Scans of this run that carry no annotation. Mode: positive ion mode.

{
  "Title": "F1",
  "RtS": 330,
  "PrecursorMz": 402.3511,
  "peak_list": [
  {"peak_mz": 115.935, "ab": 38},
  {"peak_mz": 283.251, "ab": 1000},
  {"peak_mz": 284.256, "ab": 188},
  {"peak_mz": 285.256, "ab": 34},
  {"peak_mz": 297.052, "ab": 54},
  {"peak_mz": 358.198, "ab": 37},
  {"peak_mz": 395.209, "ab": 33},
  {"peak_mz": 399.241, "ab": 36},
  {"peak_mz": 400.246, "ab": 206},
  {"peak_mz": 402.348, "ab": 40}
]
}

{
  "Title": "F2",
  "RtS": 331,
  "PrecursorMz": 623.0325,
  "peak_list": [
  {"peak_mz": 343.139, "ab": 138},
  {"peak_mz": 393.963, "ab": 179},
  {"peak_mz": 413.970, "ab": 102},
  {"peak_mz": 415.966, "ab": 108},
  {"peak_mz": 455.982, "ab": 154},
  {"peak_mz": 475.989, "ab": 159},
  {"peak_mz": 477.985, "ab": 311},
  {"peak_mz": 540.004, "ab": 831},
  {"peak_mz": 558.015, "ab": 264},
  {"peak_mz": 623.032, "ab": 1000}
]
}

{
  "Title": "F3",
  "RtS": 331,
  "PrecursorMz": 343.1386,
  "peak_list": [
  {"peak_mz": 72.011, "ab": 50},
  {"peak_mz": 100.048, "ab": 151},
  {"peak_mz": 105.042, "ab": 66},
  {"peak_mz": 156.117, "ab": 158},
  {"peak_mz": 186.991, "ab": 110},
  {"peak_mz": 210.074, "ab": 47},
  {"peak_mz": 301.129, "ab": 74},
  {"peak_mz": 302.129, "ab": 79},
  {"peak_mz": 341.256, "ab": 667},
  {"peak_mz": 343.139, "ab": 1000}
]
}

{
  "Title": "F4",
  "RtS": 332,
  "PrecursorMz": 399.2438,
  "peak_list": [
  {"peak_mz": 133.946, "ab": 36},
  {"peak_mz": 283.251, "ab": 109},
  {"peak_mz": 329.233, "ab": 27},
  {"peak_mz": 341.262, "ab": 41},
  {"peak_mz": 357.194, "ab": 230},
  {"peak_mz": 358.196, "ab": 30},
  {"peak_mz": 359.178, "ab": 34},
  {"peak_mz": 395.208, "ab": 45},
  {"peak_mz": 397.160, "ab": 34},
  {"peak_mz": 399.245, "ab": 1000}
]
}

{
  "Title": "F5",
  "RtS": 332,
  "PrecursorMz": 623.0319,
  "peak_list": [
  {"peak_mz": 331.943, "ab": 93},
  {"peak_mz": 393.963, "ab": 148},
  {"peak_mz": 413.971, "ab": 94},
  {"peak_mz": 415.966, "ab": 96},
  {"peak_mz": 455.983, "ab": 143},
  {"peak_mz": 475.989, "ab": 164},
  {"peak_mz": 477.985, "ab": 275},
  {"peak_mz": 540.004, "ab": 814},
  {"peak_mz": 558.016, "ab": 258},
  {"peak_mz": 623.032, "ab": 1000}
]
}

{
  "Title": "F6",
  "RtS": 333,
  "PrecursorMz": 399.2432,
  "peak_list": [
  {"peak_mz": 192.094, "ab": 12},
  {"peak_mz": 283.255, "ab": 12},
  {"peak_mz": 339.183, "ab": 13},
  {"peak_mz": 341.254, "ab": 12},
  {"peak_mz": 357.194, "ab": 291},
  {"peak_mz": 358.193, "ab": 40},
  {"peak_mz": 359.197, "ab": 13},
  {"peak_mz": 395.208, "ab": 17},
  {"peak_mz": 397.284, "ab": 30},
  {"peak_mz": 399.244, "ab": 1000}
]
}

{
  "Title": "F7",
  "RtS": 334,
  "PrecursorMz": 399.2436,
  "peak_list": [
  {"peak_mz": 119.021, "ab": 11},
  {"peak_mz": 145.077, "ab": 10},
  {"peak_mz": 283.248, "ab": 13},
  {"peak_mz": 289.131, "ab": 11},
  {"peak_mz": 357.195, "ab": 243},
  {"peak_mz": 358.196, "ab": 47},
  {"peak_mz": 379.153, "ab": 26},
  {"peak_mz": 397.168, "ab": 14},
  {"peak_mz": 397.287, "ab": 50},
  {"peak_mz": 399.244, "ab": 1000}
]
}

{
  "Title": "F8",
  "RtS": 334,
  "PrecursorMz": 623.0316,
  "peak_list": [
  {"peak_mz": 331.945, "ab": 79},
  {"peak_mz": 393.962, "ab": 142},
  {"peak_mz": 413.970, "ab": 84},
  {"peak_mz": 415.966, "ab": 102},
  {"peak_mz": 455.981, "ab": 141},
  {"peak_mz": 475.988, "ab": 151},
  {"peak_mz": 477.985, "ab": 286},
  {"peak_mz": 540.004, "ab": 796},
  {"peak_mz": 558.013, "ab": 226},
  {"peak_mz": 623.031, "ab": 1000}
]
}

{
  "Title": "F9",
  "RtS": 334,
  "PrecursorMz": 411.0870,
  "peak_list": [
  {"peak_mz": 95.054, "ab": 18},
  {"peak_mz": 107.061, "ab": 35},
  {"peak_mz": 135.095, "ab": 19},
  {"peak_mz": 199.128, "ab": 23},
  {"peak_mz": 224.018, "ab": 23},
  {"peak_mz": 225.041, "ab": 40},
  {"peak_mz": 283.037, "ab": 18},
  {"peak_mz": 371.175, "ab": 22},
  {"peak_mz": 409.235, "ab": 51},
  {"peak_mz": 411.086, "ab": 1000}
]
}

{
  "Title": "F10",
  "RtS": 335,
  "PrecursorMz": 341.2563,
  "peak_list": [
  {"peak_mz": 93.041, "ab": 14},
  {"peak_mz": 111.017, "ab": 12},
  {"peak_mz": 135.094, "ab": 17},
  {"peak_mz": 137.035, "ab": 111},
  {"peak_mz": 138.037, "ab": 14},
  {"peak_mz": 143.064, "ab": 14},
  {"peak_mz": 231.159, "ab": 25},
  {"peak_mz": 249.173, "ab": 13},
  {"peak_mz": 277.165, "ab": 36},
  {"peak_mz": 341.256, "ab": 1000}
]
}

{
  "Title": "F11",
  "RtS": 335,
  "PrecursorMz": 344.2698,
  "peak_list": [
  {"peak_mz": 76.008, "ab": 366},
  {"peak_mz": 83.055, "ab": 316},
  {"peak_mz": 93.041, "ab": 257},
  {"peak_mz": 95.057, "ab": 306},
  {"peak_mz": 97.072, "ab": 290},
  {"peak_mz": 121.076, "ab": 467},
  {"peak_mz": 135.093, "ab": 583},
  {"peak_mz": 149.109, "ab": 293},
  {"peak_mz": 233.210, "ab": 275},
  {"peak_mz": 342.259, "ab": 1000}
]
}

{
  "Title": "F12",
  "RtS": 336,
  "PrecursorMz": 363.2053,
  "peak_list": [
  {"peak_mz": 107.057, "ab": 159},
  {"peak_mz": 109.075, "ab": 113},
  {"peak_mz": 145.076, "ab": 181},
  {"peak_mz": 157.077, "ab": 174},
  {"peak_mz": 159.095, "ab": 238},
  {"peak_mz": 183.095, "ab": 141},
  {"peak_mz": 187.128, "ab": 118},
  {"peak_mz": 199.132, "ab": 154},
  {"peak_mz": 225.148, "ab": 122},
  {"peak_mz": 363.205, "ab": 1000}
]
}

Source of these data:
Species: Cyanobacteria
Acquired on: maXis
Preparation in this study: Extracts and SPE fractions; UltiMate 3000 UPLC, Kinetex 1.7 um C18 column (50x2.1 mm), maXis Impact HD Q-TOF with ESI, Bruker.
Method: C18 reversed phase, ESI, maXis Q-TOF
Data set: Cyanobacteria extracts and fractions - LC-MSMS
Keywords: Cyanobacteria
